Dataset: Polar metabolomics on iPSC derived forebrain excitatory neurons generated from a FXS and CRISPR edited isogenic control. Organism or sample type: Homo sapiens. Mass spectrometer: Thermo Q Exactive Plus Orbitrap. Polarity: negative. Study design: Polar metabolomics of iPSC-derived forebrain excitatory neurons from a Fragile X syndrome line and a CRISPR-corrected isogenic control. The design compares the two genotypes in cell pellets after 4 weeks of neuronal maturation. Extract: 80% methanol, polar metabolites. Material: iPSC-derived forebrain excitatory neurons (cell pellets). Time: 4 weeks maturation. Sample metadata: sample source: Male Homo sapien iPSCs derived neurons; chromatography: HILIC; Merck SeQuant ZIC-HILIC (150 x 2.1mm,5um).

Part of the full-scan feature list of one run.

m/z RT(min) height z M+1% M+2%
155.107 1.93 7.1e4 - - -
70.816 1.93 6.3e4 - - -
280.131 1.93 6.2e4 - - -
323.296 1.93 6.1e4 - - -
327.254 1.93 6.0e4 - - -
313.079 1.93 5.9e4 - - -
101.023 1.93 5.3e4 - - -
599.501 1.93 4.6e4 - - -
279.127 1.93 1.6e5 - - -
535.522 1.93 1.3e5 1 43 -
291.200 1.93 1.1e5 - - -
561.453 1.93 8.2e4 1 38 -
299.149 1.93 8.0e4 - - -
479.375 1.93 8.0e4 1 27 -
698.295 1.93 6.7e4 - - -
297.280 1.93 6.4e4 - - -
339.291 1.93 5.7e4 - - -
309.153 1.93 5.5e4 - - -
508.282 1.93 5.0e4 - - -
395.390 1.93 4.8e4 - - -
474.404 1.93 4.4e4 - - -
572.482 1.93 4.4e4 - - -
522.490 1.93 4.2e4 - - -
311.259 1.93 4.2e4 - - -
346.178 1.93 3.9e4 - - -
612.329 1.93 3.6e4 - - -
367.285 1.93 3.3e4 - - -
388.156 1.95 2.5e5 1 29 -
580.340 1.95 1.9e5 1 49 -
844.571 1.95 1.7e5 1 44 -
165.040 1.95 1.7e5 - - -
870.588 1.95 1.6e5 1 47 -
524.277 1.95 1.4e5 1 25 -
714.509 1.95 1.2e5 - - -
239.060 1.95 1.0e5 - - -
222.078 1.95 9.6e4 - - -
215.093 1.95 8.2e4 - - -
281.143 1.95 7.9e4 - - -
215.057 1.95 7.1e4 - - -
700.530 1.95 6.8e4 - - -
534.490 1.95 5.4e4 - - -
341.306 1.95 5.3e4 - - -
341.179 1.95 4.7e4 - - -
293.212 1.95 4.6e4 - - -
306.111 1.95 4.3e4 - - -
543.442 1.95 1.8e5 1 31 -
672.471 1.95 9.7e4 - - -
331.264 1.95 9.7e4 - - -
646.615 1.95 8.4e4 1 56 -
223.028 1.95 7.9e4 - - -
697.481 1.95 7.9e4 1 48 -
565.448 1.95 7.7e4 - - -
562.521 1.95 7.1e4 1 33 -
540.272 1.95 6.2e4 - - -
688.493 1.95 5.7e4 - - -
225.222 1.95 5.6e4 - - -
327.164 1.95 3.8e4 - - -
117.020 1.97 2.8e5 - - -
790.524 1.97 2.3e5 1 44 -
868.573 1.97 1.8e5 1 67 -
716.525 1.97 1.7e5 - - -
279.233 1.97 1.5e5 - - -
286.215 1.97 9.9e4 - - -
565.540 1.97 9.8e4 - - -
79.029 1.97 9.7e4 - - -
816.541 1.97 9.4e4 - - -
94.040 1.97 8.7e4 - - -
135.038 1.97 8.3e4 - - -
240.100 1.97 8.3e4 - - -
300.263 1.97 8.1e4 - - -
305.249 1.97 8.0e4 - - -
180.077 1.97 7.4e4 - - -
176.093 1.97 7.2e4 - - -
276.100 1.97 5.8e4 - - -
312.161 1.97 5.2e4 - - -
645.451 1.98 1.9e5 1 41 -
697.293 1.98 1.6e5 - - -
674.485 1.98 1.1e5 1 29 -
295.228 1.98 9.6e4 - - -
563.553 1.98 8.2e4 1 32 -
333.280 1.98 5.4e4 - - -
695.465 1.98 5.3e4 - - -
419.257 1.98 4.9e4 - - -
235.134 1.98 4.6e4 - - -
278.176 1.98 4.4e4 - - -
325.238 1.98 3.8e4 - - -
283.138 1.98 3.5e4 - - -
627.532 1.98 3.4e4 - - -
846.588 2.00 2.7e5 1 56 -
355.168 2.00 2.5e5 - - -
239.201 2.00 2.5e5 1 12 -
305.189 2.00 1.4e5 - - -
239.129 2.00 1.2e5 - - -
307.204 2.00 1.0e5 - - -
287.106 2.00 8.7e4 - - -
283.229 2.00 7.1e4 - - -
343.170 2.00 7.0e4 - - -
243.116 2.00 6.8e4 - - -
285.243 2.00 5.4e4 - - -
255.244 2.00 1.6e5 - - -
